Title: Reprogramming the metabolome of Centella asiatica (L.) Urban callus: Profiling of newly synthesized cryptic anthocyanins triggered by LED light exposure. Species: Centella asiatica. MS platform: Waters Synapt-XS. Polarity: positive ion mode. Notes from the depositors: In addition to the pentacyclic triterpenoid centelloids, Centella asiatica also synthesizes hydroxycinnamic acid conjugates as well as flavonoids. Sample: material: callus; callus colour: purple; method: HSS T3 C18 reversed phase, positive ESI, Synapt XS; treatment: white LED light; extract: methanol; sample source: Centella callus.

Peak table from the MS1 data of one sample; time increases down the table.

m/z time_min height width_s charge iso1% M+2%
359.165 9.56 2.4e4 3 1 13 2
354.208 9.56 1.9e4 3 1 13 2
231.072 9.56 5.6e3 3 1 10 -
479.147 9.56 3.9e3 2 1 20 5
429.214 9.56 1.7e3 2 1 19 -
249.084 9.56 1.7e3 3 1 12 -
375.139 9.56 1.2e3 3 1 18 -
461.136 9.56 1.1e3 2 1 28 9
386.265 9.56 1.5e3 2 1 18 -
424.256 9.56 7.3e2 3 1 34 -
319.168 9.57 3.0e3 3 - - -
695.345 9.57 7.2e2 3 1 36 14
555.167 9.61 1.7e3 3 1 24 8
550.209 9.61 1.6e3 3 1 25 12
459.222 9.61 9.2e2 2 1 29 -
245.150 9.62 1.1e4 2 1 15 2
286.181 9.62 9.7e2 2 1 25 -
480.290 9.63 1.1e3 2 - - -
387.143 9.64 1.6e3 2 1 18 8
451.163 9.66 4.6e3 3 - - -
181.103 9.67 9.1e3 3 1 10 -
429.179 9.67 3.6e3 3 1 19 -
446.208 9.67 1.4e3 3 - - -
452.168 9.67 8.3e2 3 - - -
359.164 9.69 5.2e3 2 1 13 -
354.208 9.69 4.7e3 2 1 17 3
231.071 9.69 1.6e3 2 - - -
319.168 9.69 7.5e2 2 - - -
481.176 9.72 5.2e3 3 1 21 5
476.221 9.72 2.3e3 3 - - -
211.116 9.72 6.1e3 2 1 11 -
388.196 9.76 2.9e3 3 1 20 -
393.152 9.77 1.2e3 2 - - -
560.233 9.78 8.1e2 2 1 29 12
549.209 9.78 1.7e3 3 1 23 7
358.185 9.78 9.6e2 2 - - -
403.196 9.78 9.4e2 2 1 25 -
369.129 9.78 9.2e2 3 1 31 -
163.054 9.82 1.2e3 3 - - -
603.191 9.83 1.3e3 3 1 32 10
620.220 9.83 7.6e2 3 - - -
436.257 9.83 2.9e3 5 1 20 5
257.156 9.84 1.0e3 2 - - -
313.135 9.85 1.2e3 3 - - -
441.215 9.88 5.0e3 3 1 20 5
489.280 9.92 1.4e3 2 1 30 6
387.143 9.93 9.8e2 4 - - -
369.130 9.94 7.5e2 4 1 21 -
403.195 9.97 8.9e2 2 1 27 -
436.259 9.98 1.0e3 3 - - -
343.149 10.04 2.1e3 3 1 22 7
325.136 10.04 1.2e3 3 - - -
549.209 10.05 1.0e3 3 - - -
369.131 10.05 7.3e2 3 1 25 -
531.198 10.06 8.6e2 5 - - -
425.279 10.17 2.0e3 3 1 24 6
429.211 10.18 8.8e2 2 1 19 -
465.313 10.21 7.8e2 3 1 33 8
487.293 10.22 8.1e2 2 - - -
325.137 10.23 1.3e3 2 1 20 -
513.186 10.24 2.4e3 2 1 28 8
531.199 10.24 1.5e3 3 1 30 -
349.158 10.26 1.3e3 2 1 21 -
441.216 10.27 9.1e2 4 - - -
587.229 10.38 7.6e2 3 - - -
551.321 10.39 1.5e3 3 1 26 -
573.304 10.39 9.6e2 3 - - -
441.214 10.41 9.5e2 3 1 20 -
195.083 10.46 1.3e3 2 - - -
177.071 10.46 1.4e3 3 1 11 -
634.235 10.46 9.6e2 3 - - -
573.305 10.46 8.5e2 5 1 22 -
617.207 10.47 1.4e3 3 1 37 9
551.320 10.47 1.1e3 5 - - -
357.130 10.50 2.7e3 2 1 18 6
339.117 10.50 1.2e3 3 1 18 -
183.096 10.54 8.9e2 2 - - -
374.203 10.56 2.7e3 3 1 24 4
373.181 10.57 3.9e3 2 - - -
368.226 10.57 3.0e3 2 - - -
231.071 10.57 1.2e3 2 - - -
357.129 10.60 1.0e3 4 1 17 -
409.245 10.62 2.2e3 3 1 23 6
431.228 10.62 2.2e3 3 1 24 -
339.117 10.62 1.0e3 2 1 19 -
465.182 10.70 1.3e3 2 1 34 -
435.167 10.71 4.3e4 3 1 16 2
377.157 10.71 5.0e3 3 1 19 -
461.136 10.71 1.7e3 2 1 26 -
451.142 10.71 1.6e3 3 - - -
321.103 10.71 9.5e2 2 - - -
339.111 10.71 8.6e2 2 1 19 -
430.210 10.72 4.6e4 3 1 15 3
479.149 10.72 6.0e3 2 1 19 5
290.113 10.72 2.2e3 3 - - -
231.071 10.72 1.6e3 2 1 12 -
249.085 10.72 1.0e3 2 1 10 -
357.116 10.72 9.5e2 2 - - -
273.138 10.72 9.0e2 3 - - -
497.159 10.72 6.8e3 2 1 17 4
